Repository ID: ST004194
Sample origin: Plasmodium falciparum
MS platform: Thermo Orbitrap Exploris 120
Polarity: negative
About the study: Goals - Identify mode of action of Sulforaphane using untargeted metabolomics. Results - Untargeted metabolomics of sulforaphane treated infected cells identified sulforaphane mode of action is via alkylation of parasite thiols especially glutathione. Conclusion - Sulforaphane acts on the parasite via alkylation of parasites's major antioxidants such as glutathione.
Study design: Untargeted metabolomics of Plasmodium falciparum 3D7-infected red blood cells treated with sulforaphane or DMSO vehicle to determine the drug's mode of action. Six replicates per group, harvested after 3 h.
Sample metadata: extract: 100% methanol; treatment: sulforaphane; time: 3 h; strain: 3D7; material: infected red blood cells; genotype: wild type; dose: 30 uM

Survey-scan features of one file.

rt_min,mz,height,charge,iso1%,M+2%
3.37,677.497,3.8e6,1,38,9
3.37,739.496,2.0e6,1,43,-
3.37,171.103,7.1e5,-,-,-
3.38,451.329,4.0e7,1,27,3
3.38,487.306,1.8e7,1,28,31
3.38,513.329,1.4e7,-,-,-
3.38,729.521,3.4e6,1,37,8
3.38,115.076,3.0e6,-,-,-
3.38,743.538,2.6e6,1,30,5
3.38,237.124,2.1e6,1,13,-
3.38,313.119,1.0e6,1,19,-
3.38,757.552,1.0e6,1,53,-
3.38,238.072,8.2e5,-,-,-
3.38,178.051,7.6e5,-,-,-
3.40,514.324,1.2e7,1,27,4
3.40,528.268,5.3e6,1,23,5
3.40,634.321,5.1e6,1,34,-
3.40,185.106,3.1e6,-,-,-
3.40,597.387,2.9e6,1,35,-
3.40,241.145,1.5e6,-,-,-
3.40,391.151,1.1e6,-,-,-
3.40,298.190,8.6e5,-,-,-
3.40,474.236,7.6e5,-,-,-
3.41,371.219,4.8e7,1,20,2
3.43,225.161,1.0e7,1,12,1
3.84,94.981,7.7e5,-,-,-
4.03,91.022,1.5e6,-,-,-
4.06,75.009,3.2e6,-,-,-
4.20,75.009,6.0e6,-,-,-
4.25,75.009,6.5e6,-,-,-
4.25,646.615,2.6e6,1,43,-
4.28,75.009,6.8e6,-,-,-
4.31,75.009,7.3e6,-,-,-
4.34,75.009,9.3e6,-,-,-
4.37,75.009,8.8e6,-,-,-
4.46,75.009,1.3e7,-,-,-
4.49,94.981,7.2e5,-,-,-
4.54,75.009,1.6e7,-,-,-
4.67,745.559,1.2e6,-,-,-
4.70,75.009,2.0e7,-,-,-
4.74,75.009,2.1e7,-,-,-
4.77,75.009,2.2e7,-,-,-
4.80,744.555,2.7e6,-,-,-
4.83,75.009,2.5e7,-,-,-
4.87,75.009,2.5e7,-,-,-
4.89,91.022,1.6e6,-,-,-
4.90,75.009,2.6e7,-,-,-
4.92,75.009,2.6e7,-,-,-
4.99,75.009,2.9e7,-,-,-
5.01,94.981,7.0e5,-,-,-
5.04,75.009,2.8e7,-,-,-
5.08,75.009,2.9e7,-,-,-
5.21,75.009,3.0e7,-,-,-
5.28,94.981,7.4e5,-,-,-
5.30,75.009,3.1e7,-,-,-
5.41,75.009,2.9e7,1,2,-
5.42,227.202,2.4e6,-,-,-
5.44,75.009,2.9e7,1,2,-
5.59,75.009,2.6e7,-,-,-
5.63,75.009,2.5e7,-,-,-
5.66,227.202,3.1e6,-,-,-
5.82,227.202,3.2e6,-,-,-
5.88,293.176,1.4e7,1,19,-
5.88,277.184,1.2e7,1,14,-
5.88,291.200,7.9e6,-,-,-
5.88,305.216,3.3e6,-,-,-
5.88,227.202,2.9e6,-,-,-
5.88,182.989,2.2e6,-,-,-
5.88,399.250,2.0e6,-,-,-
5.88,221.155,7.2e5,-,-,-
5.89,114.936,1.3e6,-,-,-
5.92,238.108,1.1e6,-,-,-
5.94,182.989,2.3e6,-,-,-
5.94,292.203,1.1e6,-,-,-
5.94,236.105,9.1e5,1,13,-
6.05,179.989,1.7e6,1,4,-
6.06,760.514,1.3e6,1,50,-
6.08,786.530,2.6e6,1,43,-
6.08,811.533,1.5e6,1,37,21
6.08,835.534,1.1e6,-,-,-
6.09,788.545,6.5e6,1,45,11
6.09,873.671,5.1e6,-,-,-
6.09,863.566,1.9e6,1,51,18
6.09,794.556,1.8e6,1,46,12
6.09,834.530,1.0e6,-,-,-
6.09,836.543,9.7e5,1,50,-
6.09,861.550,7.2e5,1,46,-
6.11,112.986,3.3e6,-,-,-
6.11,182.989,2.9e6,-,-,-
6.11,114.936,1.8e6,-,-,-
6.12,848.603,4.4e6,1,52,-
6.12,810.530,3.0e6,-,-,-
6.12,791.593,7.0e5,1,46,-
6.14,763.561,6.4e6,1,43,12
6.14,875.686,3.5e6,1,53,-
6.14,874.674,2.8e6,-,-,-
6.14,847.655,1.5e6,1,51,19
6.14,701.513,9.2e5,1,40,-
6.14,818.556,8.7e5,1,43,-
6.14,673.482,8.6e5,1,39,-
6.14,116.934,7.7e5,-,-,-
6.15,729.521,1.6e7,1,43,9
6.15,743.537,1.1e7,1,40,7
6.15,757.552,4.5e6,1,42,11
6.15,399.188,9.6e5,1,21,-
6.15,745.513,7.9e5,1,68,-
6.15,81.059,7.7e5,-,-,-
6.17,487.306,9.7e6,1,22,30
6.17,371.157,4.8e6,1,14,8
6.17,837.571,1.8e6,-,-,-
6.17,185.576,1.5e6,2,26,-
6.17,689.462,1.1e6,-,-,-
6.17,248.080,9.8e5,-,-,-
6.17,584.357,8.8e5,1,26,-
6.18,451.329,2.2e8,1,26,3
6.18,225.161,1.2e8,1,13,-
6.18,677.497,1.1e8,1,42,9
6.18,385.234,7.8e7,1,20,3
6.18,513.329,7.0e7,1,22,3
6.18,739.498,6.3e7,1,42,10
6.18,181.992,3.5e7,1,6,3
6.18,178.067,2.8e7,-,-,-
6.18,185.075,2.7e7,1,1,-
6.18,192.083,1.5e7,2,13,-
6.18,634.328,1.2e7,1,30,3
6.18,237.124,1.1e7,1,11,-
6.18,391.285,8.2e6,1,27,-
6.18,611.403,6.0e6,1,31,-
6.18,75.278,5.1e6,-,-,-
6.18,357.141,4.5e6,-,-,-
6.18,527.345,3.8e6,1,28,-
6.18,517.319,3.8e6,-,-,-
6.18,199.090,3.7e6,2,12,-
6.18,599.320,3.6e6,1,30,-
6.18,115.076,3.6e6,-,-,-
6.18,524.326,3.1e6,2,51,-
6.18,82.167,3.1e6,-,-,-
6.18,242.176,2.7e6,-,-,-
6.18,753.514,2.7e6,1,32,-
6.18,186.073,2.1e6,-,-,-
6.18,75.390,1.9e6,-,-,-
6.18,110.025,1.7e6,-,-,-
6.18,411.243,1.6e6,-,-,-
6.18,452.278,1.5e6,1,26,-
6.18,615.239,1.3e6,-,-,-
6.18,480.310,1.3e6,1,27,-
6.18,171.066,1.2e6,-,-,-
6.18,154.087,1.2e6,-,-,-
6.18,82.279,1.1e6,-,-,-
6.18,193.080,1.1e6,-,-,-
6.18,617.236,1.1e6,-,-,-
6.18,227.092,1.1e6,-,-,-
6.18,531.335,9.7e5,-,-,-
6.18,965.666,9.6e5,1,43,-
6.18,556.325,9.5e5,-,-,-
6.18,860.496,9.1e5,-,-,-
6.18,494.335,9.0e5,-,-,-
6.18,189.113,8.9e5,-,-,-
6.18,214.145,8.5e5,-,-,-
6.18,623.349,8.3e5,-,-,-
6.18,478.294,8.2e5,-,-,-
6.18,275.186,7.9e5,-,-,-
6.18,720.503,7.1e5,-,-,-
6.18,571.289,7.0e5,-,-,-
6.18,175.098,6.9e5,-,-,-
6.18,597.305,6.9e5,-,-,-
6.20,353.049,1.7e7,1,18,4
6.20,75.009,1.2e7,-,-,-
6.20,522.284,5.8e6,1,29,-
6.20,524.300,4.1e6,1,26,-
6.20,313.119,1.2e6,-,-,-
6.20,520.268,1.2e6,-,-,-
6.20,101.061,1.0e6,-,-,-
6.20,544.269,7.2e5,-,-,-
6.20,371.059,7.1e5,-,-,-
6.20,187.061,6.9e5,-,-,-
6.21,528.268,1.1e7,1,22,-
6.21,805.386,6.4e6,1,46,12
6.21,474.236,5.3e6,1,22,-
6.21,133.087,5.1e6,1,5,-
6.21,121.029,2.4e6,-,-,-
6.21,597.387,1.8e6,1,31,-
6.21,1031.554,1.2e6,1,51,-
6.21,298.190,1.1e6,2,32,-
6.21,525.236,6.9e5,-,-,-
6.23,514.324,7.8e6,1,24,4
6.23,138.056,2.7e6,-,-,-
6.23,577.328,1.9e6,1,27,-
6.23,713.474,7.6e5,1,40,-
6.24,955.689,6.9e5,1,50,-
6.27,75.009,1.2e7,1,2,-
6.30,75.009,9.8e6,-,-,-
6.39,94.981,1.1e6,-,-,-
6.47,75.009,6.1e6,-,-,-
6.52,94.981,1.0e6,-,-,-
6.65,186.056,9.3e5,-,-,-
6.81,91.022,1.4e6,-,-,-
7.01,652.339,9.6e5,-,-,-
7.02,94.981,1.1e6,-,-,-
7.04,200.002,1.2e6,1,7,5
